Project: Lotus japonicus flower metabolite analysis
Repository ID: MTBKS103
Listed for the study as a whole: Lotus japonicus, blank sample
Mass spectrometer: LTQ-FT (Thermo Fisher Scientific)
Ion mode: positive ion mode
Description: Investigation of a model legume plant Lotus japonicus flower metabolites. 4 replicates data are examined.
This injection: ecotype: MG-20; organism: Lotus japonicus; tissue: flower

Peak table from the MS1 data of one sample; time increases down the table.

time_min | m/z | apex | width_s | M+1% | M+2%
29.96 | 845.237 | 6.8e3 | 6 | - | -
29.97 | 372.260 | 1.9e4 | 47 | - | -
29.98 | 285.209 | 6.2e4 | 3 | - | -
29.98 | 301.140 | 2.2e4 | 3 | - | -
30.00 | 308.207 | 8.5e3 | 7 | - | -
30.00 | 329.237 | 6.2e3 | 11 | - | -
30.03 | 909.212 | 3.5e4 | 6 | - | -
30.03 | 931.323 | 9.5e3 | 5 | - | -
30.05 | 460.219 | 2.0e4 | 8 | - | -
30.05 | 639.348 | 8.2e3 | 5 | - | -
30.05 | 460.313 | 6.3e3 | 6 | - | -
30.05 | 610.187 | 5.3e3 | 6 | - | -
30.06 | 305.171 | 1.5e4 | 9 | - | -
30.06 | 479.083 | 5.0e3 | 6 | - | -
30.08 | 382.171 | 2.1e4 | 9 | - | -
30.09 | 271.187 | 3.7e4 | 3 | - | -
30.10 | 402.180 | 9.2e3 | 5 | - | -
30.11 | 294.259 | 2.0e4 | 6 | - | -
30.13 | 845.238 | 1.3e4 | 8 | - | -
30.14 | 322.295 | 1.0e4 | 37 | - | -
30.14 | 758.253 | 9.8e3 | 6 | - | -
30.16 | 520.203 | 8.5e3 | 4 | - | -
30.16 | 931.276 | 6.4e3 | 6 | - | -
30.17 | 301.205 | 4.2e3 | 7 | - | -
30.19 | 851.225 | 3.1e4 | 8 | 35 | -
30.19 | 366.207 | 9.1e3 | 5 | - | -
30.20 | 207.158 | 5.1e4 | 3 | - | -
30.20 | 329.237 | 1.2e4 | 4 | - | -
30.20 | 422.239 | 1.5e4 | 8 | - | -
30.21 | 271.188 | 4.1e4 | 3 | - | -
30.21 | 262.129 | 1.2e4 | 2 | - | -
30.22 | 570.220 | 2.5e4 | 8 | - | -
30.23 | 406.208 | 4.9e4 | 8 | - | -
30.23 | 406.244 | 1.6e4 | 6 | - | -
30.25 | 788.249 | 8.9e3 | 6 | - | -
30.25 | 285.210 | 6.6e3 | 5 | - | -
30.26 | 859.254 | 2.6e4 | 6 | 48 | -
30.27 | 500.072 | 2.7e4 | 4 | - | -
30.27 | 870.309 | 1.8e4 | 6 | - | -
30.28 | 207.158 | 5.5e4 | 2 | - | -
30.30 | 980.168 | 2.6e4 | 4 | 97 | -
30.30 | 740.121 | 2.6e4 | 5 | - | -
30.30 | 1220.720 | 1.5e4 | 3 | - | -
30.31 | 1459.325 | 2.3e4 | 5 | - | -
30.33 | 1006.254 | 2.0e4 | 20 | - | -
30.36 | 964.203 | 3.1e4 | 21 | - | -
30.36 | 484.107 | 2.0e4 | 16 | - | -
30.36 | 266.229 | 1.1e4 | 8 | - | -
30.41 | 250.210 | 1.1e4 | 9 | - | -
30.41 | 1220.219 | 8.0e3 | 4 | - | -
30.43 | 526.157 | 6.0e4 | 20 | 33 | -
30.47 | 1444.312 | 1.1e4 | 4 | - | -
30.47 | 305.171 | 9.3e3 | 5 | - | -
30.50 | 256.177 | 5.5e4 | 2 | - | -
30.52 | 388.254 | 2.5e4 | 3 | - | -
30.52 | 1443.302 | 2.7e4 | 17 | - | -
30.53 | 479.083 | 3.1e4 | 21 | - | -
30.53 | 740.622 | 2.1e4 | 10 | - | -
30.53 | 1220.220 | 1.4e4 | 10 | - | -
30.54 | 980.168 | 2.3e4 | 10 | - | -
30.55 | 1458.326 | 2.4e4 | 19 | - | -
30.55 | 985.184 | 2.0e4 | 10 | - | -
30.57 | 1459.321 | 3.8e4 | 4 | - | -
30.57 | 1220.718 | 2.3e4 | 7 | - | -
30.57 | 959.179 | 2.0e4 | 9 | - | -
30.57 | 1007.255 | 1.0e4 | 6 | - | -
30.57 | 978.214 | 9.8e3 | 2 | - | -
30.58 | 340.161 | 9.6e3 | 3 | - | -
30.59 | 240.181 | 5.0e4 | 12 | - | -
30.59 | 406.245 | 3.6e4 | 9 | - | -
30.59 | 304.097 | 2.2e4 | 9 | - | -
30.59 | 1015.116 | 1.3e4 | 4 | - | -
30.59 | 250.210 | 7.5e3 | 6 | - | -
30.60 | 740.121 | 2.9e4 | 9 | 33 | -
30.60 | 504.084 | 1.8e4 | 14 | - | -
30.60 | 358.244 | 1.4e4 | 5 | - | -
30.60 | 1463.274 | 1.3e4 | 3 | - | -
30.60 | 253.220 | 9.5e3 | 6 | - | -
30.62 | 500.575 | 1.2e4 | 4 | - | -
30.63 | 432.282 | 7.4e3 | 5 | - | -
30.64 | 504.338 | 6.2e4 | 6 | - | -
30.64 | 260.113 | 2.5e4 | 8 | - | -
30.64 | 931.219 | 3.0e4 | 8 | 48 | -
30.64 | 402.180 | 1.7e4 | 8 | - | -
30.64 | 452.128 | 1.4e4 | 8 | - | -
30.64 | 508.059 | 5.7e3 | 5 | - | -
30.65 | 815.228 | 1.7e4 | 6 | - | -
30.65 | 473.107 | 1.3e4 | 7 | - | -
30.67 | 948.245 | 1.1e4 | 5 | - | -
30.67 | 285.210 | 8.1e3 | 8 | - | -
30.68 | 451.124 | 5.7e4 | 9 | - | -
30.68 | 468.151 | 5.1e4 | 9 | 24 | -
30.68 | 953.201 | 1.7e4 | 7 | - | -
30.69 | 252.217 | 6.5e4 | 37 | - | -
30.70 | 289.071 | 1.3e4 | 7 | - | -
30.70 | 279.155 | 8.9e3 | 5 | - | -
30.73 | 260.113 | 1.7e4 | 5 | - | -
30.73 | 565.052 | 1.4e4 | 10 | - | -
30.73 | 253.220 | 7.6e3 | 5 | - | -
30.74 | 870.307 | 2.0e4 | 6 | - | -
30.76 | 301.053 | 2.1e4 | 5 | - | -
30.76 | 1045.148 | 1.2e4 | 4 | - | -
30.77 | 843.260 | 5.5e4 | 12 | 38 | -
30.77 | 740.623 | 2.7e4 | 4 | - | -
30.77 | 500.073 | 2.1e4 | 5 | - | -
30.77 | 985.184 | 1.9e4 | 4 | - | -
30.77 | 980.671 | 1.9e4 | 7 | - | -
30.77 | 1015.112 | 1.2e4 | 5 | - | -
30.78 | 452.250 | 1.7e4 | 5 | - | -
30.78 | 435.223 | 1.7e4 | 5 | - | -
30.78 | 266.229 | 1.2e4 | 4 | - | -
30.78 | 1459.331 | 1.2e4 | 6 | - | -
30.79 | 1006.254 | 2.0e4 | 15 | - | -
30.79 | 391.285 | 1.2e4 | 22 | - | -
30.80 | 340.160 | 1.1e4 | 5 | - | -
30.80 | 1220.216 | 2.6e4 | 4 | - | -
30.82 | 964.204 | 1.9e4 | 20 | - | -
30.82 | 484.107 | 1.6e4 | 16 | - | -
30.82 | 279.156 | 7.5e3 | 4 | - | -
30.84 | 207.160 | 4.4e4 | 2 | - | -
30.85 | 483.092 | 1.2e4 | 14 | - | -
30.86 | 1460.256 | 2.9e4 | 3 | - | -
30.87 | 1444.300 | 1.2e4 | 10 | - | -
30.87 | 1221.225 | 1.1e4 | 4 | - | -
30.89 | 1007.253 | 1.0e4 | 5 | - | -
30.89 | 279.155 | 9.0e3 | 6 | - | -
30.90 | 527.162 | 1.0e4 | 4 | - | -
30.90 | 319.045 | 3.6e4 | 17 | - | -
30.90 | 250.210 | 1.1e4 | 9 | - | -
30.91 | 301.138 | 1.9e4 | 2 | - | -
30.98 | 1220.719 | 2.0e4 | 11 | - | -
30.98 | 1460.770 | 1.6e4 | 9 | - | -
30.98 | 1459.328 | 1.3e4 | 10 | - | -
30.99 | 1460.266 | 5.1e4 | 2 | - | -
30.99 | 980.168 | 2.7e4 | 10 | 45 | -
30.99 | 978.219 | 8.1e3 | 4 | - | -
31.00 | 479.083 | 2.6e4 | 15 | - | -
31.00 | 500.073 | 2.5e4 | 10 | - | -
31.00 | 1220.216 | 2.4e4 | 7 | - | -
31.01 | 260.113 | 4.0e4 | 8 | - | -
31.01 | 1461.274 | 1.7e4 | 5 | - | -
31.02 | 959.179 | 1.4e4 | 7 | - | -
31.03 | 980.669 | 2.5e4 | 9 | - | -
31.03 | 740.621 | 1.7e4 | 6 | - | -
31.03 | 527.161 | 1.4e4 | 7 | - | -
31.03 | 1221.223 | 1.3e4 | 3 | - | -
31.04 | 740.121 | 6.1e4 | 4 | - | -
31.04 | 984.180 | 5.7e4 | 10 | 30 | -
31.04 | 873.272 | 2.4e4 | 8 | - | -
31.04 | 1463.284 | 1.0e4 | 7 | - | -
31.05 | 504.085 | 1.8e4 | 12 | - | -
31.05 | 500.574 | 9.8e3 | 5 | - | -
31.06 | 565.053 | 3.1e4 | 7 | - | -
31.07 | 301.053 | 1.9e4 | 7 | - | -
31.07 | 483.092 | 5.0e3 | 4 | - | -
31.08 | 1045.147 | 1.4e4 | 8 | - | -
31.09 | 688.379 | 1.1e4 | 7 | - | -
31.12 | 1075.263 | 5.8e4 | 7 | 52 | 24
31.12 | 279.155 | 8.1e3 | 16 | - | -
31.13 | 1237.320 | 1.2e4 | 5 | - | -
31.15 | 757.222 | 4.2e4 | 9 | - | -
31.15 | 1097.342 | 1.8e4 | 6 | - | -
31.17 | 1114.367 | 1.1e4 | 5 | - | -
31.18 | 301.139 | 2.7e4 | 3 | - | -
31.18 | 758.226 | 1.5e4 | 8 | - | -
31.18 | 285.211 | 1.2e4 | 27 | - | -
31.18 | 617.151 | 4.4e3 | 4 | - | -
31.22 | 419.251 | 2.1e4 | 7 | - | -
31.22 | 446.279 | 1.0e4 | 5 | - | -
31.22 | 416.286 | 7.3e3 | 10 | - | -
31.23 | 253.220 | 1.7e4 | 6 | - | -
31.23 | 476.307 | 1.2e4 | 8 | - | -
31.23 | 424.071 | 2.0e4 | 9 | - | -
31.24 | 418.247 | 1.1e4 | 4 | - | -
31.25 | 436.343 | 1.1e4 | 30 | - | -
31.26 | 432.281 | 7.2e3 | 9 | - | -
31.27 | 857.238 | 1.9e4 | 6 | 42 | -
31.27 | 468.281 | 6.2e3 | 5 | - | -
31.31 | 912.281 | 7.4e3 | 5 | - | -
31.31 | 283.176 | 4.9e3 | 3 | - | -
31.32 | 434.274 | 2.4e4 | 9 | - | -
31.33 | 830.247 | 8.6e3 | 3 | - | -
31.34 | 280.249 | 8.9e3 | 2 | - | -
31.34 | 224.186 | 2.3e4 | 9 | - | -
31.34 | 1097.341 | 1.5e4 | 6 | - | -
31.35 | 301.141 | 1.1e4 | 2 | - | -
31.35 | 322.296 | 1.2e4 | 45 | - | -
31.37 | 1114.369 | 1.5e4 | 7 | - | -
31.37 | 410.203 | 1.2e4 | 8 | - | -
31.38 | 829.243 | 1.6e4 | 10 | - | -
31.38 | 443.298 | 9.5e3 | 6 | - | -
31.39 | 388.255 | 2.3e4 | 32 | - | -
31.39 | 305.170 | 1.8e4 | 2 | - | -
31.39 | 750.197 | 1.8e4 | 14 | - | -
31.39 | 329.236 | 1.3e4 | 3 | - | -
31.40 | 865.242 | 2.3e4 | 7 | - | -
31.41 | 588.324 | 2.0e4 | 10 | - | -
31.42 | 218.103 | 2.7e4 | 2 | - | -
31.42 | 250.208 | 2.5e4 | 2 | - | -
31.44 | 239.150 | 1.4e4 | 2 | - | -
31.45 | 482.167 | 1.5e4 | 6 | - | -
31.45 | 502.152 | 1.2e4 | 9 | - | -
31.46 | 280.249 | 7.0e3 | 11 | - | -
31.47 | 749.194 | 4.0e4 | 15 | - | -
31.47 | 1206.379 | 1.9e4 | 6 | - | -
31.47 | 481.162 | 7.8e3 | 7 | - | -
31.47 | 772.269 | 7.8e3 | 10 | - | -
31.48 | 865.204 | 8.5e3 | 3 | - | -
31.49 | 432.151 | 3.8e4 | 10 | - | -
31.49 | 811.164 | 1.2e4 | 5 | - | -
31.49 | 428.167 | 9.3e3 | 7 | - | -
31.49 | 432.281 | 6.2e3 | 11 | - | -
31.50 | 424.108 | 1.0e4 | 8 | - | -
31.50 | 730.220 | 8.0e3 | 9 | - | -
31.50 | 1453.426 | 6.7e3 | 5 | - | -
31.51 | 372.260 | 2.4e4 | 65 | - | -
31.51 | 476.306 | 8.2e3 | 5 | - | -
31.51 | 774.285 | 1.6e4 | 9 | - | -
31.51 | 672.253 | 8.5e3 | 3 | - | -
31.51 | 729.190 | 6.2e3 | 3 | - | -
31.54 | 250.209 | 9.4e3 | 9 | - | -
31.54 | 773.217 | 7.5e3 | 6 | - | -
31.56 | 240.180 | 5.4e4 | 12 | - | -
31.56 | 484.146 | 2.6e4 | 9 | - | -
31.56 | 279.155 | 7.3e3 | 4 | - | -
31.58 | 679.151 | 3.1e4 | 9 | - | -
31.60 | 450.160 | 2.2e4 | 8 | - | -
31.60 | 741.227 | 1.7e4 | 8 | - | -
31.60 | 658.151 | 9.4e3 | 9 | - | -
31.61 | 253.221 | 1.8e4 | 6 | - | -
31.61 | 503.080 | 1.1e4 | 9 | - | -
31.63 | 329.238 | 1.4e4 | 2 | - | -
31.64 | 239.150 | 1.7e4 | 2 | - | -
31.64 | 408.223 | 1.1e4 | 6 | - | -
31.64 | 305.171 | 5.2e3 | 3 | - | -
31.65 | 695.118 | 1.8e4 | 11 | - | -
31.67 | 344.137 | 5.7e4 | 5 | - | -
31.67 | 250.210 | 2.3e4 | 2 | - | -
31.67 | 613.148 | 1.0e4 | 7 | - | -
31.68 | 256.177 | 4.6e4 | 2 | - | -
31.68 | 741.122 | 8.7e3 | 10 | - | -
31.71 | 207.159 | 5.0e4 | 2 | - | -
31.71 | 1238.352 | 4.7e4 | 8 | 68 | 25
31.71 | 656.221 | 2.4e4 | 11 | - | -
31.71 | 1267.331 | 2.1e4 | 6 | 55 | -
31.72 | 1243.308 | 4.9e4 | 8 | 61 | -
31.72 | 753.320 | 1.1e4 | 8 | - | -
31.73 | 630.137 | 1.2e4 | 6 | - | -
31.73 | 657.223 | 6.8e3 | 3 | - | -
31.75 | 757.222 | 1.3e4 | 12 | - | -
31.76 | 627.159 | 1.7e4 | 7 | - | -
31.76 | 366.085 | 1.6e4 | 10 | - | -
31.77 | 752.316 | 2.3e4 | 15 | - | -
31.77 | 1245.312 | 1.2e4 | 6 | - | -
31.77 | 741.119 | 9.7e3 | 5 | - | -
31.80 | 676.306 | 3.0e4 | 7 | - | -
31.80 | 924.283 | 1.8e4 | 7 | - | -
31.81 | 829.244 | 3.2e4 | 8 | 40 | -
31.84 | 427.159 | 1.9e4 | 6 | - | -
31.85 | 482.103 | 1.0e4 | 16 | - | -
31.86 | 450.159 | 2.2e4 | 9 | - | -
31.87 | 548.366 | 1.5e4 | 9 | - | -
31.88 | 306.265 | 1.0e4 | 2 | - | -
31.89 | 520.334 | 4.7e4 | 9 | 21 | -
31.89 | 865.242 | 1.7e4 | 8 | - | -
31.89 | 867.219 | 8.9e3 | 9 | - | -
31.89 | 336.202 | 6.9e3 | 5 | - | -
31.90 | 391.285 | 1.4e4 | 84 | - | -
31.90 | 436.343 | 1.0e4 | 9 | - | -
31.90 | 432.281 | 5.4e3 | 4 | - | -
31.90 | 295.263 | 4.9e3 | 4 | - | -
31.91 | 388.233 | 2.9e4 | 7 | - | -
31.93 | 696.247 | 1.3e4 | 6 | - | -
31.93 | 279.155 | 6.9e3 | 4 | - | -
31.95 | 240.181 | 5.5e4 | 13 | - | -
31.95 | 365.158 | 1.6e4 | 8 | - | -
31.95 | 380.182 | 9.3e3 | 5 | - | -
31.96 | 240.181 | 5.9e4 | 5 | - | -
31.97 | 360.202 | 2.5e4 | 9 | - | -
31.99 | 285.210 | 1.5e4 | 3 | - | -
31.99 | 695.116 | 1.4e4 | 6 | - | -
32.00 | 250.210 | 2.2e4 | 5 | - | -
32.03 | 1245.314 | 1.8e4 | 8 | - | -
32.04 | 656.221 | 2.7e4 | 12 | - | -
32.05 | 295.268 | 6.6e4 | 371 | - | -
32.05 | 936.219 | 1.2e4 | 4 | - | -
32.05 | 304.097 | 5.8e4 | 13 | - | -
32.05 | 1238.351 | 5.3e4 | 9 | - | -
32.05 | 1244.310 | 4.3e4 | 11 | - | -
32.05 | 644.388 | 1.4e4 | 5 | - | -
32.07 | 935.216 | 2.1e4 | 7 | 83 | -
32.07 | 1240.799 | 1.6e4 | 5 | - | -
32.07 | 613.149 | 1.6e4 | 8 | - | -
32.07 | 842.249 | 1.3e4 | 4 | - | -
32.09 | 1239.355 | 3.6e4 | 9 | - | -
32.09 | 841.244 | 1.9e4 | 19 | - | -
32.09 | 366.085 | 1.9e4 | 12 | - | -
32.09 | 630.137 | 1.8e4 | 9 | - | -
32.09 | 657.226 | 1.1e4 | 7 | - | -
32.10 | 287.069 | 5.2e4 | 2 | - | -
32.11 | 207.159 | 5.6e4 | 2 | - | -
32.12 | 1337.377 | 1.7e4 | 4 | - | -
32.13 | 256.174 | 4.5e4 | 2 | - | -
32.14 | 285.210 | 1.2e4 | 4 | - | -
32.14 | 1090.328 | 2.4e4 | 5 | 57 | -
32.17 | 1092.292 | 4.7e4 | 6 | 47 | -
32.17 | 1097.246 | 4.0e4 | 5 | 53 | -
32.20 | 944.271 | 6.4e4 | 11 | 53 | -
32.22 | 548.236 | 1.3e4 | 8 | - | -
32.22 | 261.131 | 8.7e3 | 4 | - | -
32.24 | 303.050 | 2.8e4 | 9 | - | -
32.24 | 716.630 | 2.5e4 | 8 | - | -
32.24 | 627.159 | 9.3e3 | 3 | - | -
32.25 | 510.162 | 5.4e4 | 12 | 26 | -
32.27 | 1410.337 | 5.7e4 | 8 | 73 | 38
32.27 | 402.271 | 3.1e4 | 9 | - | -
32.27 | 1393.306 | 1.7e4 | 4 | - | -
32.27 | 1181.235 | 1.6e4 | 3 | - | -
32.28 | 948.183 | 2.9e4 | 9 | - | -
32.28 | 983.125 | 1.6e4 | 7 | - | -
32.29 | 482.131 | 3.7e4 | 12 | - | -
32.29 | 484.078 | 2.9e4 | 9 | - | -
32.29 | 931.211 | 2.7e4 | 7 | - | -
32.29 | 224.186 | 2.6e4 | 74 | - | -
32.29 | 949.241 | 2.4e4 | 7 | - | -
32.29 | 974.264 | 1.8e4 | 7 | - | -
32.29 | 644.315 | 1.2e4 | 4 | - | -
32.30 | 948.680 | 4.1e4 | 7 | - | -
32.30 | 463.089 | 1.8e4 | 12 | - | -
32.30 | 944.216 | 1.5e4 | 7 | - | -
32.30 | 266.229 | 1.5e4 | 3 | - | -
32.30 | 467.097 | 9.0e3 | 3 | - | -
32.31 | 481.101 | 6.1e4 | 2 | - | -
32.31 | 207.158 | 4.9e4 | 2 | - | -
32.33 | 293.056 | 2.0e4 | 9 | - | -
32.33 | 1013.158 | 1.2e4 | 3 | - | -
32.34 | 716.128 | 4.5e4 | 10 | - | -
32.34 | 549.056 | 1.1e4 | 2 | - | -
32.35 | 260.113 | 1.5e4 | 4 | - | -
32.35 | 250.210 | 9.6e3 | 6 | - | -
32.36 | 488.090 | 2.0e4 | 14 | - | -
32.36 | 450.159 | 1.3e4 | 7 | - | -
32.39 | 352.161 | 1.7e4 | 9 | - | -
32.39 | 630.247 | 1.7e4 | 6 | - | -
32.40 | 915.187 | 2.2e4 | 6 | - | -
32.41 | 932.215 | 3.4e4 | 7 | 44 | -
32.41 | 937.169 | 2.5e4 | 5 | - | -
32.43 | 388.253 | 1.6e4 | 2 | - | -
32.43 | 666.236 | 5.9e4 | 8 | 33 | -
32.44 | 642.242 | 2.7e4 | 8 | - | -
32.45 | 473.071 | 3.2e4 | 8 | - | -
32.45 | 253.220 | 6.5e3 | 3 | - | -
32.47 | 293.171 | 1.4e4 | 10 | - | -
32.48 | 901.173 | 5.5e4 | 7 | 43 | -
32.48 | 918.200 | 4.1e4 | 8 | - | -
32.48 | 923.155 | 2.0e4 | 5 | - | -
32.48 | 276.145 | 1.6e4 | 9 | - | -
32.48 | 757.223 | 1.1e4 | 5 | - | -
32.49 | 384.188 | 2.0e4 | 8 | - | -
32.49 | 322.295 | 7.0e3 | 4 | - | -
32.50 | 1099.227 | 3.9e4 | 9 | - | -
32.50 | 496.147 | 1.5e4 | 5 | - | -
32.52 | 374.082 | 1.4e4 | 14 | - | -
32.53 | 783.134 | 9.4e3 | 2 | - | -
32.54 | 271.188 | 5.5e4 | 11 | - | -
32.54 | 644.186 | 1.9e4 | 7 | - | -
32.54 | 1273.361 | 1.3e4 | 7 | - | -
32.55 | 303.050 | 2.3e4 | 14 | - | -
32.55 | 250.210 | 1.1e4 | 6 | - | -
32.58 | 1075.267 | 2.9e4 | 6 | 55 | -
32.59 | 650.144 | 2.9e4 | 17 | - | -
32.59 | 673.221 | 1.3e4 | 7 | - | -
32.59 | 959.211 | 1.3e4 | 8 | - | -
32.59 | 1065.322 | 1.2e4 | 5 | - | -
32.60 | 207.159 | 3.7e4 | 2 | - | -
32.60 | 1275.300 | 5.9e4 | 13 | 70 | -
32.60 | 646.133 | 2.2e4 | 10 | 57 | -
32.62 | 1251.339 | 6.6e4 | 8 | - | -
32.62 | 1272.350 | 5.2e4 | 11 | - | -
32.62 | 463.125 | 3.1e4 | 7 | - | -
32.62 | 630.167 | 2.5e4 | 11 | - | -
32.62 | 711.113 | 1.4e4 | 12 | - | -
32.62 | 266.229 | 1.4e4 | 5 | - | -
32.62 | 1291.267 | 1.3e4 | 6 | - | -
32.63 | 672.217 | 4.0e4 | 14 | - | -
32.63 | 625.179 | 2.7e4 | 9 | - | -
32.63 | 829.245 | 2.5e4 | 12 | - | -
32.64 | 1277.308 | 1.9e4 | 4 | - | -
32.64 | 1268.366 | 1.7e4 | 6 | - | -
32.66 | 250.210 | 1.9e4 | 4 | - | -
32.66 | 1093.274 | 2.1e4 | 8 | - | -
32.66 | 1072.292 | 1.5e4 | 5 | - | -
32.68 | 1088.318 | 4.3e4 | 9 | 54 | -
32.69 | 830.248 | 8.9e3 | 3 | - | -
32.70 | 1307.236 | 1.3e4 | 2 | - | -
32.70 | 940.242 | 1.9e4 | 7 | - | -
32.70 | 352.161 | 1.8e4 | 10 | - | -
32.70 | 906.293 | 1.4e4 | 5 | - | -
32.73 | 586.251 | 1.4e4 | 7 | - | -
32.74 | 945.197 | 1.4e4 | 7 | - | -
